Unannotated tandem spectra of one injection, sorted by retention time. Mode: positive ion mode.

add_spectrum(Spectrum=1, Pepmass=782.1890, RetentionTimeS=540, data={
    75.0428: 25,
    137.1100: 44,
    149.0464: 43,
    163.0712: 24,
    180.0004: 23,
    225.9329: 23,
    246.9229: 22,
    298.0824: 32,
    355.1575: 26,
    357.0643: 33,
    357.9573: 24,
    371.1051: 31,
    372.1120: 33,
    374.1053: 32,
    449.1279: 22,
    482.6902: 28,
    495.2628: 25,
    529.3906: 23,
    693.9707: 28,
    694.0200: 35,
    723.9343: 25,
    782.1937: 100
})

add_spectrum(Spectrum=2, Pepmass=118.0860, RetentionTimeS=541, data={
    76.9321: 53,
    118.0870: 100
})

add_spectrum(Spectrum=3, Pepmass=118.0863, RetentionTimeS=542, data={
    76.9330: 20,
    118.0879: 100
})

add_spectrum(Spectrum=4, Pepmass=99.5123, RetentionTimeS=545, data={
    79.0002: 8,
    83.9954: 9,
    84.9451: 7,
    88.0042: 63,
    89.0008: 31,
    97.0092: 100,
    98.0044: 31
})

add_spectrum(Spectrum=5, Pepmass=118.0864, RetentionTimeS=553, data={
    76.9327: 20,
    77.9326: 6,
    94.9447: 5,
    104.9398: 5,
    118.0845: 100
})

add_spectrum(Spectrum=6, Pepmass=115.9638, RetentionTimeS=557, data={
    84.9467: 13,
    102.9430: 11,
    115.9653: 100
})

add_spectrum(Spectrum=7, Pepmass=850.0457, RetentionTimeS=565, data={
    87.0450: 8,
    164.9592: 6,
    167.0558: 7,
    212.9155: 10,
    216.9576: 11,
    223.0689: 10,
    227.9272: 14,
    245.9426: 7,
    281.0526: 7,
    285.0100: 8,
    299.0596: 7,
    299.9283: 6,
    355.0712: 10,
    371.1076: 13,
    431.9652: 7,
    445.1177: 8,
    471.9529: 6,
    563.9556: 9,
    675.9652: 17,
    808.0063: 100,
    809.0016: 13,
    850.0443: 7
})

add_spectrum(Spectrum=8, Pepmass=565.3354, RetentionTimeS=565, data={
    81.0680: 8,
    83.0836: 9,
    85.0988: 8,
    93.0678: 5,
    95.0874: 7,
    133.0910: 5,
    161.1357: 5,
    168.0842: 5,
    245.1058: 5,
    246.2264: 5,
    263.2339: 8,
    264.2702: 37,
    265.2729: 9,
    282.2796: 20,
    283.2773: 6,
    299.3131: 6,
    309.3253: 8,
    310.3130: 15,
    311.3083: 6,
    544.5102: 6,
    545.5309: 9,
    565.3327: 100
})

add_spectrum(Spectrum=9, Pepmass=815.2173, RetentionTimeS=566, data={
    147.0703: 11,
    167.0549: 13,
    221.0858: 15,
    225.0425: 37,
    239.0926: 41,
    240.1007: 8,
    267.0001: 16,
    268.9962: 8,
    281.0480: 16,
    283.0343: 16,
    285.0101: 20,
    299.0625: 71,
    300.0653: 24,
    301.0594: 10,
    326.9675: 12,
    344.9767: 9,
    355.0707: 100,
    356.0709: 32,
    357.0661: 14,
    359.0306: 16,
    415.0361: 9,
    429.0909: 11
})

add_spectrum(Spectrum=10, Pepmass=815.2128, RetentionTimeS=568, data={
    149.0451: 24,
    167.0565: 33,
    207.0356: 16,
    225.0445: 19,
    227.0375: 15,
    239.0972: 60,
    240.0987: 17,
    248.9903: 14,
    267.0011: 30,
    285.0086: 34,
    299.0625: 89,
    300.0604: 36,
    326.9704: 27,
    344.9715: 25,
    355.0727: 100,
    356.0717: 35,
    357.0678: 19,
    359.0304: 22,
    415.0363: 15,
    416.0391: 18,
    429.0862: 29,
    503.1118: 15
})

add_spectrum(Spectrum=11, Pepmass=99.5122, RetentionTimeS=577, data={
    78.9970: 18,
    83.9961: 10,
    88.0041: 72,
    88.9530: 12,
    93.9999: 12,
    97.0096: 100,
    98.0061: 11
})

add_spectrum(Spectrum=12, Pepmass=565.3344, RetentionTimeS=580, data={
    80.0203: 5,
    95.0854: 4,
    133.0657: 4,
    153.9910: 4,
    154.1247: 5,
    163.1537: 4,
    169.0884: 4,
    199.0651: 4,
    216.0624: 4,
    225.0752: 5,
    227.0294: 4,
    227.1239: 5,
    239.1550: 4,
    282.2793: 14,
    282.9984: 4,
    299.2923: 5,
    309.3382: 4,
    310.3140: 29,
    327.3493: 6,
    453.2107: 4,
    535.7736: 6,
    565.3347: 100
})

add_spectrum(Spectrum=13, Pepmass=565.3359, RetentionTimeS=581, data={
    85.0640: 5,
    85.0998: 4,
    93.0714: 5,
    112.0791: 4,
    114.0935: 4,
    115.9671: 4,
    149.0502: 4,
    171.0594: 4,
    185.0755: 4,
    227.0870: 8,
    237.2260: 6,
    254.3045: 4,
    281.3011: 9,
    282.2822: 26,
    283.2808: 8,
    299.3034: 9,
    300.3128: 4,
    310.3116: 23,
    327.3391: 7,
    407.2585: 5,
    562.3799: 4,
    565.3358: 100
})

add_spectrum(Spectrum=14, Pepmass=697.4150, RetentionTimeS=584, data={
    81.0640: 3,
    86.0965: 3,
    96.0502: 3,
    117.0932: 3,
    123.0622: 4,
    144.9937: 3,
    145.1042: 5,
    146.0577: 3,
    159.1179: 5,
    175.0950: 3,
    175.1271: 3,
    225.0463: 3,
    282.0806: 3,
    353.1687: 3,
    481.3969: 3,
    585.2942: 3,
    592.4232: 3,
    617.5709: 3,
    693.4883: 6,
    694.4449: 4,
    695.5154: 4,
    697.4152: 100
})

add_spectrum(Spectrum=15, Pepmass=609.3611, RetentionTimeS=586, data={
    95.0848: 3,
    97.1023: 4,
    159.1210: 2,
    177.1703: 3,
    225.0443: 3,
    243.0857: 4,
    257.2455: 3,
    263.2335: 4,
    266.2849: 5,
    268.3010: 25,
    269.2981: 4,
    286.3121: 5,
    297.2661: 5,
    310.3130: 3,
    313.2735: 8,
    329.2488: 3,
    339.2902: 8,
    340.2887: 3,
    411.3638: 8,
    577.5234: 12,
    590.6238: 13,
    609.3601: 100
})

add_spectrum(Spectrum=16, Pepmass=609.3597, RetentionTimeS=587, data={
    81.0678: 4,
    95.0821: 3,
    121.1002: 5,
    129.0650: 3,
    132.1041: 3,
    146.0751: 3,
    167.1774: 3,
    183.0652: 3,
    236.2366: 3,
    268.2999: 40,
    269.3043: 9,
    283.1368: 3,
    313.2752: 7,
    323.3132: 4,
    340.3536: 8,
    411.3686: 18,
    563.5527: 3,
    577.5308: 3,
    590.6330: 9,
    591.6220: 5,
    607.5930: 3,
    609.3599: 100
})

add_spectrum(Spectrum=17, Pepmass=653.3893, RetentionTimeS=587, data={
    95.0870: 3,
    189.0092: 5,
    225.0418: 4,
    243.0820: 4,
    247.2441: 4,
    264.2701: 43,
    265.2741: 13,
    289.8578: 3,
    311.2949: 3,
    325.2758: 3,
    331.1817: 5,
    337.1068: 35,
    337.1741: 6,
    338.1076: 5,
    493.2906: 3,
    564.3719: 3,
    601.6111: 4,
    632.6426: 7,
    633.6344: 9,
    650.4465: 3,
    650.6494: 4,
    653.3871: 100
})

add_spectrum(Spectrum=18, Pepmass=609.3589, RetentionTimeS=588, data={
    99.1111: 4,
    140.0524: 5,
    151.0300: 4,
    177.1637: 4,
    215.1350: 4,
    228.1079: 4,
    264.2722: 4,
    265.2535: 6,
    268.2991: 24,
    269.3050: 13,
    285.0132: 3,
    286.3107: 8,
    299.0652: 4,
    313.2790: 4,
    337.1042: 5,
    339.2828: 3,
    340.3587: 16,
    411.3658: 33,
    590.6170: 18,
    591.6312: 7,
    607.4863: 4,
    609.3589: 100
})

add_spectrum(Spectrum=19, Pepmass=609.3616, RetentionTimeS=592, data={
    98.1081: 5,
    137.1145: 5,
    163.9616: 4,
    182.8601: 4,
    216.0672: 5,
    240.2518: 4,
    257.2183: 4,
    268.3003: 60,
    269.3077: 22,
    271.1646: 4,
    286.3144: 11,
    297.2841: 12,
    299.2738: 4,
    313.1347: 4,
    326.1427: 4,
    340.3584: 4,
    406.3307: 5,
    576.2814: 4,
    590.3829: 5,
    590.6310: 12,
    607.3082: 5,
    609.3592: 100
})

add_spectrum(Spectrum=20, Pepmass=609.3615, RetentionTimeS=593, data={
    81.0686: 4,
    97.1025: 3,
    99.0424: 3,
    99.1165: 3,
    123.0397: 4,
    123.1208: 5,
    140.1047: 4,
    149.1315: 3,
    265.2707: 4,
    268.3018: 42,
    269.3028: 7,
    270.2901: 4,
    286.3153: 11,
    306.1080: 4,
    340.3580: 9,
    341.3623: 5,
    479.2791: 4,
    550.6987: 3,
    590.6340: 13,
    591.6362: 5,
    606.4772: 3,
    609.3639: 100
})

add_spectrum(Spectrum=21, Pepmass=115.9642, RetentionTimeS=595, data={
    92.9475: 31,
    115.9647: 100
})

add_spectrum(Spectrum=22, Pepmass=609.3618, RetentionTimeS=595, data={
    95.0842: 5,
    115.9698: 5,
    135.1164: 6,
    214.0301: 3,
    216.0599: 6,
    237.1142: 3,
    265.2699: 8,
    268.0945: 4,
    268.3014: 72,
    269.3026: 21,
    286.3124: 4,
    287.3149: 5,
    297.2825: 6,
    299.1471: 5,
    311.0692: 3,
    340.3565: 14,
    341.3577: 8,
    355.0745: 3,
    420.3121: 4,
    590.6234: 21,
    606.4224: 5,
    609.3634: 100
})

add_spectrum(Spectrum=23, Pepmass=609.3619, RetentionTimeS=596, data={
    93.0660: 3,
    97.0621: 3,
    133.0845: 3,
    137.1366: 4,
    209.0752: 3,
    215.0356: 4,
    265.1495: 4,
    268.3045: 37,
    269.3089: 5,
    274.0295: 4,
    291.1248: 3,
    297.2899: 3,
    314.0820: 3,
    340.3555: 13,
    355.0715: 4,
    369.1469: 3,
    381.1095: 4,
    519.2332: 3,
    590.6238: 14,
    591.6207: 8,
    592.6306: 4,
    609.3593: 100
})

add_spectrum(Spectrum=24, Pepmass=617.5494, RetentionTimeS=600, data={
    80.9501: 4,
    95.0863: 4,
    123.0421: 4,
    133.1035: 4,
    184.0869: 4,
    186.8795: 4,
    196.9668: 5,
    204.0863: 4,
    225.0701: 7,
    225.9341: 5,
    227.9280: 5,
    233.9467: 4,
    279.1527: 6,
    283.1239: 5,
    292.1092: 6,
    334.2883: 4,
    415.9797: 5,
    445.3728: 5,
    451.7680: 4,
    615.5275: 5,
    615.5787: 5,
    617.5441: 100
})

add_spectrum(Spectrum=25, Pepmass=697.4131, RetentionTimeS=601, data={
    80.9474: 11,
    118.0890: 4,
    120.9874: 3,
    123.0845: 4,
    145.9846: 3,
    176.0668: 4,
    191.0467: 4,
    197.0782: 3,
    204.0136: 3,
    243.1223: 3,
    246.0717: 4,
    256.8214: 3,
    260.9286: 3,
    387.2405: 3,
    396.9981: 3,
    403.1970: 3,
    413.2174: 3,
    463.1970: 4,
    576.5171: 3,
    649.1151: 6,
    678.6899: 3,
    697.4130: 100
})

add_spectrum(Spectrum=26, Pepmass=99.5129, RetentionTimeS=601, data={
    78.9970: 10,
    80.9404: 11,
    88.0018: 54,
    89.0046: 13,
    90.9322: 7,
    93.0008: 13,
    95.9546: 8,
    96.0175: 14,
    97.0110: 100,
    98.0072: 10
})

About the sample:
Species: Homo sapiens
Acquired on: maXis
Run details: extract: ethanol extraction; recent antibiotic use: Never; clinical group: rotavirus vaccine responder; material: stool
Data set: CMI - UVA Fecal Metabolomics 10.11.2018
